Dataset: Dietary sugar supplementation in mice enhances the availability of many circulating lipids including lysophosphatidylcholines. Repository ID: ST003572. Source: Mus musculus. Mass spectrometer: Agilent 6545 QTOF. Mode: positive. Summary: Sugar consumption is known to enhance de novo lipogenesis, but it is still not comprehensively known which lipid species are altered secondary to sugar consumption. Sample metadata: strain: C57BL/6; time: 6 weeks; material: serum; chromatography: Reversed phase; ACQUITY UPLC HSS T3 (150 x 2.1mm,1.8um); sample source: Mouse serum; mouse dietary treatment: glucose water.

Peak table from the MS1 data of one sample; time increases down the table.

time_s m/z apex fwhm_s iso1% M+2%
231 749.3 1.4e3 13 48 -
231 763.3 1.3e3 11 - -
231 362.3 8.7e2 11 - -
231 532.4 6.1e2 6 - -
231 175.1 5.9e2 10 - -
232 265.3 6.0e2 9 - -
232 554.3 3.2e2 6 - -
232 619.3 3.1e2 4 - -
233 612.4 3.9e2 9 - -
233 742.3 7.7e2 8 35 -
234 566.3 1.6e3 8 31 -
234 617.4 8.0e2 7 38 -
234 515.4 3.7e2 6 - -
234 590.4 4.4e2 8 - -
235 568.9 3.4e2 4 - -
235 467.4 7.1e2 9 - -
235 562.4 6.3e2 18 - -
236 742.4 6.4e2 8 - -
236 655.3 1.1e3 10 34 -
237 424.3 6.1e2 11 - -
237 568.4 4.5e2 6 - -
238 488.4 5.0e2 8 - -
238 588.8 3.1e2 4 - -
238 483.3 3.5e2 4 - -
238 445.3 3.0e2 5 - -
239 848.5 3.2e2 8 - -
240 482.3 9.7e2 9 - -
240 423.3 9.8e2 8 - -
240 283.2 3.4e2 9 - -
241 916.2 3.7e2 2 - -
241 718.3 1.5e3 7 - -
242 239.2 3.4e2 3 - -
243 543.3 9.2e2 9 - -
243 380.3 5.5e2 7 - -
243 719.3 3.7e2 7 - -
243 466.4 4.1e2 6 - -
244 258.3 5.0e2 15 - -
244 372.3 3.5e2 3 - -
244 401.3 6.0e2 8 - -
245 524.9 5.1e2 6 - -
246 892.5 2.5e2 3 - -
246 353.3 5.3e2 9 - -
246 293.3 4.9e2 9 - -
246 502.9 3.6e2 6 - -
246 476.1 3.4e2 3 - -
247 474.1 6.4e2 8 - -
247 704.9 3.7e2 18 - -
248 986.7 3.6e2 5 - -
248 528.4 3.3e2 5 - -
248 1496.6 3.1e2 7 - -
248 425.8 4.8e2 5 - -
248 850.5 3.8e2 5 - -
249 422.4 6.4e2 7 - -
249 515.4 4.1e2 5 - -
249 447.2 7.8e2 9 - -
249 502.3 6.8e2 12 - -
249 336.3 5.8e2 8 - -
249 572.4 4.2e2 4 - -
250 534.3 1.1e3 7 - -
250 357.3 4.0e2 5 - -
250 942.6 4.6e2 9 - -
250 501.4 4.2e2 3 - -
250 412.9 3.4e2 9 - -
251 548.3 7.2e2 9 - -
252 313.2 2.9e2 4 - -
252 480.8 2.8e2 3 - -
253 151.1 4.5e2 6 - -
253 214.9 3.2e2 7 - -
253 308.3 4.6e2 6 - -
253 529.4 3.4e2 5 - -
254 480.3 5.7e2 12 - -
254 804.5 4.5e2 8 - -
254 458.3 4.4e2 8 - -
254 748.8 1.3e3 56 - -
254 478.3 1.2e3 7 30 -
255 1166.7 3.3e2 9 - -
255 898.6 5.3e2 12 - -
256 1474.7 2.9e2 13 - -
256 760.5 4.2e2 45 - -
257 247.2 4.5e2 5 - -
258 854.6 7.8e2 10 50 -
258 1496.6 3.3e2 9 - -
258 1342.7 2.4e2 6 - -
260 548.4 5.0e2 6 - -
260 661.4 3.9e2 9 - -
260 214.9 3.6e2 4 - -
260 716.4 3.1e2 7 - -
261 1144.7 5.3e2 428 - -
261 284.3 5.7e2 9 - -
262 501.4 3.6e2 14 - -
262 1276.7 2.7e2 10 - -
263 431.2 5.0e2 6 - -
263 327.1 4.4e2 7 - -
263 704.9 3.4e2 12 - -
264 810.6 9.9e2 11 51 -
264 508.3 1.1e3 7 30 -
264 302.3 3.3e2 5 - -
265 529.4 8.5e2 13 - -
265 515.4 6.9e2 16 48 -
265 588.8 3.6e2 4 - -
266 767.5 6.2e2 10 - -
266 543.4 5.5e2 7 - -
266 639.9 4.8e2 11 - -
266 732.5 2.8e2 10 - -
268 354.3 9.9e2 9 - -
268 394.3 8.5e2 10 - -
269 330.3 1.7e3 13 26 -
269 766.5 1.1e3 11 - -
269 326.4 5.8e2 9 - -
269 688.5 5.7e2 16 - -
269 530.4 3.9e2 8 - -
269 390.9 3.4e2 11 - -
270 459.5 8.7e2 9 37 -
270 617.4 6.0e2 13 - -
270 617.9 3.9e2 12 - -
270 1474.7 2.8e2 4 - -
270 518.3 5.2e2 9 - -
270 716.4 3.4e2 15 - -
271 473.5 4.9e2 8 - -
271 337.3 3.3e2 6 - -
271 595.9 4.4e2 12 - -
272 595.4 5.8e2 14 - -
272 265.3 4.7e2 10 - -
273 722.5 1.2e3 11 42 -
273 412.9 2.8e2 5 - -
273 644.5 1.1e3 15 42 -
274 286.3 3.6e2 6 - -
275 185.1 3.7e2 6 - -
275 616.5 3.1e2 5 - -
275 225.1 2.4e2 3 - -
276 892.5 3.5e2 3 - -
276 1276.7 3.3e2 5 - -
276 678.5 1.6e3 11 - -
276 293.1 4.6e2 8 - -
276 456.2 3.7e2 5 - -
276 864.5 2.5e2 3 - -
277 287.2 3.8e2 8 - -
277 573.4 5.4e2 14 - -
278 600.5 1.6e3 14 - -
278 533.3 1.3e3 9 42 -
278 383.1 5.5e2 10 - -
278 679.5 8.4e2 8 - -
278 283.3 6.1e2 15 - -
279 370.1 3.7e2 7 - -
279 990.7 2.9e2 10 - -
279 562.3 1.3e3 9 41 -
279 601.5 6.3e2 15 - -
279 250.1 5.9e2 9 - -
279 573.9 4.6e2 12 - -
280 655.3 1.0e3 10 38 -
281 551.8 5.1e2 7 - -
281 672.4 4.0e2 9 - -
281 551.3 4.6e2 13 - -
282 634.5 1.6e3 10 46 -
282 1320.7 4.6e2 97 - -
283 412.9 3.2e2 5 - -
283 400.3 5.4e2 11 - -
283 522.0 4.7e2 8 - -
284 279.3 9.2e2 8 - -
284 283.3 7.9e2 5 - -
284 638.8 3.2e2 3 - -
285 455.3 2.8e2 3 - -
285 521.7 4.7e2 11 - -
285 782.0 4.2e2 12 - -
285 1342.7 3.0e2 9 - -
285 1078.8 2.9e2 12 - -
286 313.3 4.2e2 6 - -
286 529.8 3.5e2 4 - -
286 782.5 3.5e2 8 - -
286 616.5 2.8e2 6 - -
287 454.3 9.3e2 6 - -
287 814.8 3.3e2 4 - -
287 1496.6 2.9e2 7 - -
288 748.8 1.2e3 66 - -
288 1040.6 4.4e2 11 - -
288 501.4 3.8e2 7 - -
288 638.8 3.2e2 4 - -
288 588.8 2.9e2 22 - -
289 892.5 3.0e2 16 - -
291 996.6 5.4e2 13 - -
291 902.8 3.3e2 21 - -
292 848.5 4.3e2 76 - -
292 596.4 3.6e2 9 - -
292 499.3 1.7e3 3 - -
292 521.3 3.0e2 2 - -
294 484.4 2.9e2 4 - -
294 952.6 6.6e2 11 54 -
294 185.1 3.2e2 3 - -
295 258.1 2.7e2 5 - -
295 469.4 5.7e2 9 - -
295 716.3 5.4e2 17 - -
295 333.0 2.6e2 2 - -
296 694.3 1.6e3 9 37 -
296 519.3 1.2e3 7 - -
296 892.2 4.3e2 7 - -
297 1068.2 2.9e2 2 - -
297 478.3 7.9e2 8 - -
297 346.3 3.5e2 4 - -
298 909.6 3.6e2 13 - -
298 502.4 1.3e3 9 - -
299 572.4 2.9e2 11 - -
299 908.6 6.5e2 12 - -
299 469.4 5.1e2 7 - -
300 503.4 4.6e2 8 - -
301 284.3 3.8e2 7 - -
302 214.9 2.9e2 6 - -
303 321.2 4.9e2 7 - -
303 239.1 4.3e2 15 - -
303 814.8 3.3e2 5 - -
303 521.3 3.1e2 5 - -
303 1276.7 2.7e2 7 - -
304 580.4 1.3e3 10 - -
304 672.4 2.6e2 3 - -
304 864.5 6.4e2 12 63 -
305 458.3 8.7e2 9 - -
305 380.3 8.4e2 17 - -
305 792.8 5.7e2 19 - -
305 195.1 4.3e2 5 - -
305 390.9 3.0e2 11 - -
305 634.5 2.9e2 4 - -
305 786.8 2.8e2 5 - -
306 286.3 4.7e2 10 - -
306 716.4 4.0e2 14 - -
306 257.3 2.8e2 3 - -
306 412.9 3.6e2 12 - -
306 581.4 3.2e2 10 - -
306 528.4 3.0e2 5 - -
307 424.4 1.6e3 16 28 -
307 540.0 3.0e2 5 - -
307 1166.7 2.9e2 10 - -
307 515.4 2.5e2 3 - -
309 821.5 3.0e2 2 - -
310 476.3 5.0e2 8 - -
310 688.5 3.5e2 7 - -
311 820.5 4.6e2 15 - -
311 313.3 4.2e2 8 - -
312 363.3 4.5e2 16 - -
313 482.3 3.8e2 7 - -
313 214.9 3.2e2 9 - -
314 644.5 5.8e2 12 - -
314 312.3 7.0e2 10 - -
315 595.4 4.2e2 7 - -
315 151.1 3.3e2 6 - -
315 902.8 2.9e2 6 - -
315 616.5 2.8e2 12 - -
316 776.5 4.7e2 18 - -
316 283.3 1.2e3 22 - -
316 702.5 7.7e2 21 - -
316 594.4 6.5e2 8 - -
317 572.4 6.8e2 9 - -
317 299.3 4.1e2 13 - -
317 257.3 3.2e2 7 - -
317 1166.7 2.7e2 3 - -
318 573.4 4.2e2 5 - -
318 263.2 3.0e2 5 - -
318 658.5 1.1e3 21 - -
318 322.2 4.6e2 8 - -
319 746.6 2.9e2 3 - -
319 253.3 4.3e2 9 - -
319 990.7 3.6e2 11 - -
320 720.3 8.8e2 9 42 -
320 214.9 3.3e2 8 - -
321 184.1 1.1e3 10 - -
322 600.5 7.8e2 11 - -
322 504.3 4.1e2 5 - -
322 902.8 3.5e2 24 - -
322 660.5 3.3e2 7 - -
323 526.4 5.0e2 7 - -
323 412.4 4.3e2 5 - -
323 732.4 3.5e2 11 - -
324 528.4 2.9e2 3 - -
324 293.3 1.4e3 8 - -
324 1298.7 4.9e2 43 - -
324 390.9 2.8e2 5 - -
325 892.5 4.1e2 79 - -
325 1166.7 2.4e2 5 - -
325 704.9 2.6e2 7 - -
326 283.3 1.1e3 8 - -
326 659.5 4.6e2 21 - -
327 672.4 3.0e2 5 - -
328 556.4 8.9e2 10 38 -
328 484.4 3.0e2 8 - -
328 540.4 5.0e2 12 - -
329 588.8 2.4e2 4 - -
330 328.4 9.5e2 14 - -
331 990.7 3.8e2 14 - -
331 814.8 3.3e2 7 - -
332 610.8 3.3e2 8 - -
333 1276.7 3.1e2 4 - -
333 571.5 6.1e2 25 - -
333 1166.7 3.5e2 5 - -
334 660.5 2.8e2 8 - -
334 412.9 4.4e2 22 - -
334 616.5 3.8e2 9 - -
334 263.2 3.7e2 5 - -
335 512.4 9.4e2 10 33 -
335 390.9 3.6e2 4 - -
335 283.3 1.2e3 2 - -
336 329.4 2.7e2 3 - -
337 322.2 4.7e2 8 - -
337 484.4 2.9e2 8 - -
337 299.3 4.9e2 6 - -
338 480.3 1.2e3 7 34 -
338 804.5 5.7e2 175 - -
338 1166.7 3.1e2 3 - -
338 672.4 3.0e2 4 - -
338 600.5 3.1e2 5 - -
339 468.4 9.3e2 9 - -
339 792.8 6.5e2 31 - -
339 704.5 3.2e2 5 - -
341 480.3 3.4e2 5 - -
344 257.3 3.1e2 4 - -
345 515.4 3.0e2 10 - -
346 283.3 1.4e3 8 - -
346 556.4 3.9e2 8 - -
346 1496.6 2.7e2 3 - -
347 314.2 1.2e3 6 34 -
347 286.3 5.4e2 8 - -
347 510.4 4.5e2 18 - -
347 543.3 3.3e2 5 - -
347 336.3 5.0e2 6 - -
347 390.9 4.0e2 6 - -
347 1342.7 3.9e2 5 - -
347 610.8 2.7e2 7 - -
348 439.4 5.6e2 17 - -
348 239.1 3.4e2 6 - -
348 572.4 3.4e2 23 - -
348 293.3 1.4e3 6 - -
348 902.8 2.9e2 4 - -
349 281.2 1.3e3 7 - -
349 424.4 6.8e2 9 - -
349 299.3 5.0e2 5 - -
350 512.4 6.7e2 7 - -
350 549.4 4.7e2 5 - -
350 438.4 1.7e3 15 - -
351 263.2 4.2e2 7 - -
352 548.4 1.3e3 9 - -
353 314.3 3.7e2 5 - -
353 515.4 3.4e2 15 - -
353 521.3 3.3e2 4 - -
353 902.8 2.8e2 4 - -
353 462.8 4.4e2 4 - -
353 678.5 2.4e2 4 - -
354 482.4 1.7e3 5 - -
355 283.3 1.2e3 5 - -
355 484.4 3.4e2 9 - -
355 748.8 8.7e2 3 - -
355 540.4 3.8e2 4 - -
356 616.5 2.6e2 3 - -
356 482.4 1.7e3 8 - -
356 468.4 8.1e2 8 - -
356 543.3 4.4e2 5 - -
357 336.3 3.9e2 7 - -
357 236.9 3.2e2 7 - -
358 528.4 4.1e2 33 - -
358 864.5 3.8e2 6 - -
358 610.8 3.3e2 5 - -
358 1342.7 3.2e2 2 - -
358 770.8 9.9e2 237 - -
358 421.4 4.2e2 23 - -
358 434.8 3.5e2 13 - -
358 902.8 3.5e2 3 - -
358 501.4 3.4e2 9 - -
359 440.4 3.1e2 6 - -
359 814.8 4.2e2 25 - -
360 484.4 3.7e2 6 - -
360 510.4 1.2e3 8 - -
360 394.4 9.1e2 23 - -
360 377.3 5.9e2 30 - -
360 338.4 4.7e2 12 - -
360 443.3 3.1e2 15 - -
361 283.3 1.3e3 2 - -
361 588.8 4.2e2 13 - -
362 438.4 1.4e3 8 - -
362 616.5 3.2e2 4 - -
362 792.8 6.8e2 18 - -
362 610.8 2.6e2 5 - -
363 214.9 3.8e2 11 - -
364 310.3 1.2e3 16 31 -
364 424.4 1.1e3 5 - -
364 321.2 6.5e2 7 - -
364 540.0 3.6e2 4 - -
364 281.2 3.4e2 7 - -
365 328.4 1.4e3 14 22 -
365 748.8 8.9e2 5 - -
366 1320.7 3.8e2 75 - -
366 760.5 5.1e2 228 - -
366 464.4 3.8e2 22 - -
366 936.6 3.6e2 5 - -
367 333.3 4.3e2 24 - -
368 484.4 2.9e2 2 - -
369 462.8 3.5e2 18 - -
369 540.4 3.4e2 7 - -
371 610.8 3.8e2 24 - -
371 412.9 3.6e2 8 - -
371 363.3 4.6e2 5 - -
372 380.3 6.7e2 6 - -
372 672.4 3.4e2 9 - -
372 836.8 2.6e2 4 - -
373 702.5 4.5e2 13 - -
